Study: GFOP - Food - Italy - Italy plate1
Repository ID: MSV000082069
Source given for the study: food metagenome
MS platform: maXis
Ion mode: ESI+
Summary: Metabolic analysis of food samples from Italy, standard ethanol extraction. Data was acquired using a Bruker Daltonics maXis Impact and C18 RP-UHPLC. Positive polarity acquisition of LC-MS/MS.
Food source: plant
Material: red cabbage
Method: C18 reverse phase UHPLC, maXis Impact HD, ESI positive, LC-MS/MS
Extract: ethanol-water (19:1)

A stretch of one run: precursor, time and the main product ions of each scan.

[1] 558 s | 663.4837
223.1353 : 6, 239.2333 : 4, 313.2740 : 8, 335.2527 : 4, 351.2139 : 13, 407.2392 : 15, 408.2420 : 4, 535.3965 : 23, 536.4066 : 11, 537.4050 : 5, 661.4654 : 5, 663.4836 : 100

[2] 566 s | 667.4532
317.2039 : 4, 333.2007 : 20, 334.2040 : 6, 335.2527 : 4, 353.2245 : 4, 389.2263 : 14, 409.2537 : 4, 543.4049 : 19, 544.4199 : 5, 665.4977 : 20, 667.4534 : 100

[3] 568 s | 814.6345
124.9996 : 2, 146.9802 : 2, 184.0720 : 100, 185.0742 : 6, 262.2522 : 3, 263.2342 : 2, 298.2731 : 5, 534.4907 : 2, 552.4988 : 42, 553.5029 : 15, 554.5064 : 3, 628.5333 : 2, 811.5972 : 3, 814.6318 : 8

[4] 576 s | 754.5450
184.0718 : 8, 574.4819 : 1, 754.5449 : 100

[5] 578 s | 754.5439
184.0714 : 19, 185.0728 : 1, 361.2707 : 1, 500.3208 : 1, 529.3901 : 1, 607.4434 : 1, 609.4439 : 1, 611.4663 : 1, 613.4934 : 1, 625.4445 : 1, 627.4581 : 1, 653.4875 : 1, 751.4404 : 1, 754.5452 : 100

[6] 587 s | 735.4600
107.0856 : 16, 121.0995 : 22, 184.0700 : 42, 275.1991 : 45, 277.1829 : 14, 335.2565 : 34, 552.5029 : 19, 553.5052 : 14, 589.4487 : 17, 595.4720 : 100, 596.4750 : 37, 609.4523 : 84, 610.4553 : 36, 733.5427 : 70

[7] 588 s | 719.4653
161.1332 : 10, 184.0712 : 63, 241.1947 : 10, 259.2026 : 28, 315.2312 : 17, 335.2584 : 28, 536.5053 : 33, 537.5015 : 10, 554.5135 : 19, 575.4974 : 11, 593.4578 : 100, 594.4595 : 55, 595.4651 : 11, 719.4636 : 19

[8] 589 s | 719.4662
184.0701 : 30, 259.2056 : 17, 262.2519 : 13, 280.2612 : 22, 298.2727 : 14, 315.2321 : 15, 335.2583 : 33, 536.5040 : 56, 537.5082 : 21, 554.5137 : 25, 593.4557 : 100, 594.4575 : 45, 595.4596 : 13, 719.4687 : 15

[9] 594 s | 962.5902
337.2687 : 1, 681.2856 : 1, 681.3462 : 7, 682.3500 : 4, 683.3635 : 5, 684.3631 : 2, 799.5395 : 2, 959.5767 : 4, 960.5682 : 3, 962.5920 : 100

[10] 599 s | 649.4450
95.0852 : 5, 135.1159 : 3, 207.1379 : 4, 314.2710 : 3, 315.1907 : 42, 316.1924 : 8, 335.2573 : 4, 371.2169 : 13, 372.2236 : 3, 520.4081 : 12, 646.4768 : 3, 649.4442 : 100

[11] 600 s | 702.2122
223.0620 : 39, 225.0410 : 24, 281.0484 : 14, 285.0084 : 19, 299.0609 : 45, 300.0620 : 13, 355.0685 : 100, 356.0696 : 28, 357.0682 : 18, 359.0270 : 34, 360.0267 : 11, 371.0986 : 23, 373.0964 : 13, 429.0864 : 18

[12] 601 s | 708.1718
133.0995 : 6, 355.0698 : 6, 356.0704 : 8, 357.0668 : 7, 359.0668 : 6, 571.4707 : 22, 572.4782 : 11, 593.4542 : 50, 594.4585 : 13, 611.4649 : 8, 613.4778 : 5, 691.4337 : 24, 692.4349 : 9, 708.1696 : 100
